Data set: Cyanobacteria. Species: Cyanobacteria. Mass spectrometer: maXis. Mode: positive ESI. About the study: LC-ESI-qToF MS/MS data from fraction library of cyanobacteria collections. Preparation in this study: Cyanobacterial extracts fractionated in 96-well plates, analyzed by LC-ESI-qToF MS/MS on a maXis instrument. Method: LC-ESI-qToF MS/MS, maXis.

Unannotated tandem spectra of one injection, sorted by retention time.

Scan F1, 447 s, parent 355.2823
96.089 46; 127.920 32; 139.079 34; 184.072 29; 189.015 77; 190.018 33; 193.971 29; 199.088 29; 211.761 48; 267.162 65; 268.176 29; 271.094 138; 279.093 46; 285.172 33; 286.988 41; 287.204 34; 291.225 42; 296.232 37; 303.190 33; 304.198 35; 317.187 49; 325.203 33; 332.219 25; 336.256 33; 353.171 311; 353.224 60; 353.263 56; 353.297 53; 355.283 999

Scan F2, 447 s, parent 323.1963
88.066 92; 109.104 94; 123.121 81; 149.032 124; 152.062 75; 159.107 94; 173.133 85; 199.136 94; 229.199 87; 253.063 77; 267.163 132; 275.203 100; 279.256 87; 289.255 83; 307.261 196; 308.268 194; 317.188 92; 321.156 143; 321.242 307; 323.196 999

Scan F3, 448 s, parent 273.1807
96.091 34; 103.086 42; 104.079 50; 112.124 35; 117.091 39; 124.117 31; 154.950 34; 179.142 34; 187.125 35; 188.177 31; 192.933 30; 198.765 42; 207.218 34; 209.087 33; 210.194 35; 211.202 35; 211.231 46; 212.214 41; 213.210 54; 223.204 31; 223.894 45; 227.071 46; 229.216 159; 230.219 184; 230.251 58; 231.221 26; 232.981 52; 248.241 39; 253.209 30; 257.969 33; 271.089 58; 271.130 34; 271.196 32; 271.320 30; 273.181 999

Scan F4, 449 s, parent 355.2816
134.081 73; 137.101 47; 161.056 50; 187.073 57; 189.014 68; 199.144 57; 212.126 56; 260.770 51; 267.162 183; 269.197 87; 271.089 100; 271.160 44; 273.182 52; 277.128 65; 285.130 47; 285.175 91; 286.179 55; 289.156 47; 298.208 63; 298.315 56; 303.189 102; 311.074 57; 313.100 47; 313.219 44; 314.209 49; 316.206 49; 317.192 52; 330.232 47; 332.215 57; 338.339 57; 340.176 70; 347.309 58; 353.172 410; 353.264 134; 353.295 47; 355.283 999

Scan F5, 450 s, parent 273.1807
103.075 40; 109.108 73; 122.134 46; 135.122 43; 158.884 43; 168.095 48; 179.852 50; 199.150 51; 201.036 46; 211.203 39; 212.209 143; 217.191 40; 225.215 42; 228.191 45; 229.215 119; 230.220 448; 231.280 45; 248.227 71; 258.151 59; 267.163 43; 271.076 67; 271.114 45; 271.212 59; 271.258 36; 273.180 999

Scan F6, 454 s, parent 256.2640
165.131 86; 173.097 59; 178.169 69; 256.264 999

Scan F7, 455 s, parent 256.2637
97.099 21; 100.077 28; 102.094 31; 116.111 30; 155.146 28; 163.149 21; 165.049 26; 184.096 23; 186.921 21; 190.970 19; 195.911 23; 198.925 23; 199.110 20; 214.215 24; 223.206 20; 224.153 28; 236.084 23; 253.259 24; 254.252 23; 256.263 999

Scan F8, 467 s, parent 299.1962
97.109 41; 121.104 62; 133.103 43; 137.138 70; 139.112 42; 149.129 37; 153.130 53; 156.889 42; 157.123 44; 160.091 54; 161.102 42; 181.162 53; 182.104 55; 185.157 43; 203.014 58; 216.863 40; 219.214 49; 220.210 44; 237.186 57; 237.238 50; 238.224 102; 239.199 176; 255.237 42; 257.246 40; 258.276 41; 272.226 56; 275.269 55; 277.168 74; 283.194 57; 293.191 42; 297.103 52; 297.130 38; 299.197 999

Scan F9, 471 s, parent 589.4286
175.148 64; 189.085 74; 240.073 85; 252.064 55; 252.873 70; 276.128 53; 281.104 53; 303.982 58; 327.183 59; 335.180 67; 395.322 73; 412.348 61; 416.058 62; 506.350 49; 508.133 55; 514.154 53; 515.156 58; 519.121 55; 520.173 61; 526.283 64; 564.266 53; 589.428 999

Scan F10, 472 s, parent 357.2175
111.115 34; 115.961 31; 133.087 35; 134.012 31; 165.054 27; 165.092 33; 195.173 40; 205.197 33; 212.184 27; 219.034 49; 220.930 30; 227.188 43; 254.201 35; 269.883 30; 288.925 27; 293.863 32; 310.868 30; 311.914 29; 313.294 36; 318.731 27; 321.240 396; 322.241 56; 327.241 27; 339.263 27; 341.174 29; 341.753 45; 355.157 31; 355.236 33; 355.279 98; 357.218 999

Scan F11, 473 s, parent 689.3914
95.085 36; 132.952 29; 216.915 39; 290.013 48; 321.238 231; 322.247 36; 345.235 42; 350.912 38; 352.891 32; 353.815 30; 356.286 34; 356.945 28; 357.174 30; 357.216 999; 358.221 189; 359.212 220; 360.210 32; 361.058 34; 361.202 30; 382.286 29; 393.295 29; 407.653 31; 417.149 29; 486.147 30; 486.875 33; 494.998 41; 554.124 30; 569.434 154; 569.545 45; 570.444 74; 630.275 30; 672.445 33; 687.381 45; 689.387 272

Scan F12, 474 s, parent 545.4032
149.141 96; 157.095 92; 171.105 90; 177.087 100; 207.097 67; 213.179 84; 220.882 88; 300.202 72; 401.105 74; 401.823 90; 479.124 98; 501.132 82; 501.297 74; 542.807 106; 543.303 72; 545.401 999

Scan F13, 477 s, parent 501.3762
102.948 48; 159.090 65; 169.100 61; 221.145 66; 226.951 173; 253.215 49; 350.185 80; 357.230 47; 359.203 65; 395.223 57; 435.176 83; 457.270 53; 485.799 47; 501.375 999

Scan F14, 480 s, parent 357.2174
171.118 102; 280.114 74; 281.181 73; 281.241 67; 288.927 64; 292.003 80; 314.306 74; 321.240 999; 322.242 175; 323.253 73; 325.195 90; 332.312 76; 355.282 152

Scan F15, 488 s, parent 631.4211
44.902 64; 165.123 93; 178.055 84; 222.037 68; 224.923 84; 226.948 159; 247.205 71; 266.978 64; 287.180 91; 289.953 80; 305.178 75; 317.206 71; 337.140 77; 347.665 75; 353.056 73; 355.274 91; 362.930 61; 371.158 77; 411.230 84; 424.201 71; 481.895 88; 528.226 79; 545.152 66; 598.265 71; 628.430 77; 629.434 82; 631.418 999

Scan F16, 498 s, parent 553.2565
119.085 67; 125.130 51; 129.992 96; 178.060 54; 220.938 60; 226.963 66; 285.059 91; 285.117 77; 286.904 58; 321.178 66; 347.892 51; 352.901 63; 353.191 64; 365.189 77; 371.238 110; 379.161 51; 409.218 88; 419.180 93; 423.308 66; 481.345 55; 485.401 51; 528.995 85; 529.499 80; 550.626 57; 551.163 89; 551.294 57; 551.349 191; 551.604 54; 551.658 58; 553.256 999

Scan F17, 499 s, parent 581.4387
144.145 70; 165.166 55; 175.034 48; 226.954 56; 232.929 72; 253.111 56; 275.199 50; 297.006 60; 309.984 46; 311.212 61; 313.215 48; 313.269 55; 329.303 57; 352.207 48; 368.191 56; 369.254 57; 446.036 48; 449.192 76; 471.353 50; 472.227 57; 485.699 48; 499.397 228; 500.417 63; 501.397 51; 525.457 57; 551.087 50; 563.439 50; 577.141 70; 579.345 113; 581.439 999

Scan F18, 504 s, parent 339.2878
111.117 92; 137.094 81; 169.194 97; 210.116 131; 217.223 108; 224.884 120; 268.127 85; 293.283 99; 311.272 102; 337.101 168; 337.217 118; 337.254 95; 339.289 999

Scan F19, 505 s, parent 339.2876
145.016 62; 173.162 55; 175.150 51; 192.096 94; 235.797 51; 249.215 51; 252.133 64; 273.893 64; 295.890 55; 325.283 47; 337.108 43; 337.136 68; 337.169 49; 337.246 81; 339.288 999

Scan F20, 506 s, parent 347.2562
79.890 22; 144.086 17; 173.126 24; 173.144 23; 189.216 20; 191.138 17; 194.057 16; 201.912 18; 210.093 20; 241.119 16; 244.721 19; 273.920 17; 278.897 17; 303.223 18; 308.378 17; 331.260 23; 343.139 26; 343.200 22; 345.156 14; 345.187 18; 345.242 33; 347.256 999

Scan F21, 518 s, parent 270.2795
125.134 58; 163.144 41; 166.132 47; 215.180 59; 270.280 999

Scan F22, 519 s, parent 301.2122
96.864 45; 99.120 61; 103.074 64; 119.070 53; 136.129 74; 148.959 53; 149.197 50; 161.145 42; 165.093 52; 168.142 44; 173.152 56; 202.181 45; 211.064 53; 211.168 46; 230.228 56; 233.228 57; 238.236 68; 239.231 47; 240.240 147; 241.247 46; 245.080 51; 257.247 237; 258.251 544; 258.294 57; 259.256 42; 261.891 44; 275.256 80; 276.266 56; 283.171 45; 283.858 45; 299.255 45; 301.212 999

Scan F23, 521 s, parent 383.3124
111.037 38; 174.119 36; 183.061 36; 191.146 33; 266.100 31; 279.235 35; 282.220 37; 295.196 121; 296.194 38; 302.212 32; 303.213 37; 306.270 34; 307.260 34; 313.202 49; 314.211 34; 316.217 38; 317.195 33; 318.206 30; 320.119 31; 322.159 32; 327.205 34; 331.222 36; 341.199 39; 342.245 38; 345.206 40; 345.298 39; 347.260 41; 348.668 55; 360.268 32; 361.255 37; 362.258 39; 367.333 34; 381.141 40; 381.221 57; 381.295 57; 383.312 999

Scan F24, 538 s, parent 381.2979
125.134 129; 142.998 98; 149.029 80; 158.959 95; 198.956 100; 249.155 93; 265.088 98; 301.108 87; 310.158 93; 311.137 80; 313.198 84; 315.852 122; 337.153 82; 338.342 87; 339.181 120; 339.223 53; 340.212 78; 341.178 104; 351.717 95; 357.195 100; 379.248 91; 379.306 104; 381.298 999

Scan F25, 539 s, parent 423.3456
108.089 53; 131.165 56; 143.091 61; 161.134 51; 165.158 56; 185.007 48; 226.168 61; 227.196 61; 231.210 47; 235.127 77; 258.064 55; 275.242 57; 283.263 63; 285.210 80; 288.924 99; 300.108 68; 316.085 44; 324.334 63; 337.179 56; 345.175 57; 348.318 48; 355.047 48; 364.188 55; 373.180 48; 383.189 51; 387.239 49; 389.096 45; 396.383 63; 401.025 64; 407.367 59; 420.243 43; 421.251 41; 421.278 77; 423.343 999

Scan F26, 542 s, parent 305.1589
113.961 70; 149.017 62; 149.080 56; 165.095 63; 171.135 79; 173.138 82; 213.100 62; 219.092 70; 239.906 54; 261.133 59; 269.079 70; 291.061 57; 292.714 70; 299.895 88; 302.139 60; 303.103 220; 303.146 104; 305.158 999

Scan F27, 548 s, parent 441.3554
136.014 49; 177.166 46; 187.157 45; 201.171 40; 207.134 42; 213.132 48; 226.952 61; 265.260 40; 275.113 50; 285.176 41; 291.183 65; 299.147 41; 306.332 57; 306.904 40; 309.272 45; 313.170 40; 327.229 43; 371.195 42; 375.190 56; 376.092 69; 377.228 49; 380.707 63; 399.265 48; 424.319 40; 438.237 81; 438.313 41; 439.223 47; 441.354 999

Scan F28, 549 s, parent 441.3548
233.984 65; 239.878 44; 273.179 47; 289.169 54; 307.752 55; 311.931 49; 360.252 46; 373.262 34; 385.229 47; 387.808 57; 401.272 54; 410.280 45; 423.352 81; 425.377 51; 428.342 45; 438.234 71; 439.156 47; 439.218 49; 439.317 55; 441.355 999

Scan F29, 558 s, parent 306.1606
217.892 666; 225.908 729; 238.912 634; 275.835 555; 301.071 698; 306.158 999

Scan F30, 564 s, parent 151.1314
76.112 238; 91.057 262; 104.042 262; 119.070 226; 120.080 577; 121.089 238; 122.083 232; 134.095 476; 135.107 672; 136.106 791; 151.130 999

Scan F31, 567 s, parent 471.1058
116.055 170; 135.011 51; 139.077 37; 140.963 43; 172.114 140; 173.115 44; 174.106 42; 197.978 36; 218.074 47; 219.045 38; 226.957 46; 242.980 39; 251.177 39; 265.959 44; 268.029 48; 269.952 45; 270.029 36; 283.180 45; 287.034 44; 317.163 43; 329.177 48; 333.091 46; 336.957 44; 350.316 64; 394.287 42; 396.162 40; 397.157 38; 401.245 39; 403.141 49; 409.298 47; 468.293 38; 468.394 36; 469.196 36; 469.294 140; 469.383 37; 471.104 999

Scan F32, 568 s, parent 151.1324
90.941 175; 92.049 194; 103.055 270; 104.058 137; 120.077 190; 121.082 141; 122.094 186; 123.088 156; 133.011 171; 134.098 201; 135.104 999; 136.110 380; 151.131 444

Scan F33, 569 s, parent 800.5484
158.962 77; 171.081 44; 177.166 44; 209.044 35; 226.954 126; 265.965 40; 307.253 31; 326.057 32; 341.859 38; 343.086 37; 343.178 40; 352.902 39; 397.232 65; 425.924 36; 430.927 48; 434.780 35; 472.452 32; 498.898 32; 537.903 44; 574.334 64; 593.838 33; 598.756 39; 606.510 33; 624.520 171; 624.647 33; 625.523 62; 626.502 33; 626.549 54; 653.917 33; 666.537 54; 720.354 33; 737.470 32; 759.509 33; 764.448 37; 796.798 35; 800.544 999

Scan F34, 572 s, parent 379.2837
125.137 66; 152.074 55; 158.965 44; 210.765 53; 226.954 47; 273.264 66; 283.033 49; 308.895 59; 363.141 57; 363.315 45; 377.182 50; 377.273 52; 377.766 55; 379.281 999

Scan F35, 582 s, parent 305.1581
202.869 90; 219.069 90; 227.056 71; 285.281 148; 303.108 54; 303.138 153; 303.189 80; 305.157 999

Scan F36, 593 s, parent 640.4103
158.954 196; 169.048 196; 174.069 251; 221.026 196; 283.256 289; 293.156 207; 298.837 207; 300.967 202; 304.152 284; 312.835 245; 341.200 251; 362.921 207; 367.244 289; 371.164 196; 375.197 224; 437.152 245; 438.243 229; 441.319 196; 502.870 202; 510.765 202; 541.402 191; 569.302 229; 570.298 213; 579.447 224; 601.319 229; 606.386 196; 637.439 202; 638.118 327; 640.407 999

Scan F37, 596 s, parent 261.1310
50.038 40; 78.961 35; 204.064 31; 242.063 26; 259.078 78; 259.109 40; 259.223 29; 259.281 60; 261.131 999

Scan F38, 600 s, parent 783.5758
122.057 63; 158.962 93; 171.000 62; 189.020 62; 197.021 56; 211.150 52; 217.106 88; 226.948 117; 230.056 51; 242.949 57; 248.977 57; 301.141 90; 305.004 51; 307.187 52; 311.018 51; 313.198 71; 315.107 69; 320.871 51; 388.861 57; 393.224 76; 393.298 999; 394.298 316; 395.310 96; 413.267 447; 414.169 53; 414.269 249; 415.271 87; 415.685 58; 444.856 52; 495.289 72; 503.318 52; 566.922 61; 580.826 58; 645.273 57; 779.577 58; 781.528 82

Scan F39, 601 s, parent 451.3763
215.099 94; 289.146 59; 295.188 83; 301.139 108; 319.051 65; 360.295 57; 413.201 56; 413.267 702; 413.363 86; 414.273 210; 419.255 54; 435.403 65; 446.352 68; 448.200 56; 449.195 54; 451.374 999

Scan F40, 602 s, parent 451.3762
141.126 50; 158.959 47; 191.104 48; 197.205 34; 218.204 45; 254.141 43; 268.861 45; 273.920 34; 297.164 41; 328.989 33; 365.124 39; 382.305 47; 385.249 37; 389.091 42; 403.312 39; 406.211 35; 407.267 33; 413.124 33; 413.266 288; 414.279 71; 419.349 40; 422.158 40; 447.281 35; 448.245 40; 448.448 34; 448.768 37; 449.294 38; 449.781 49; 451.376 999
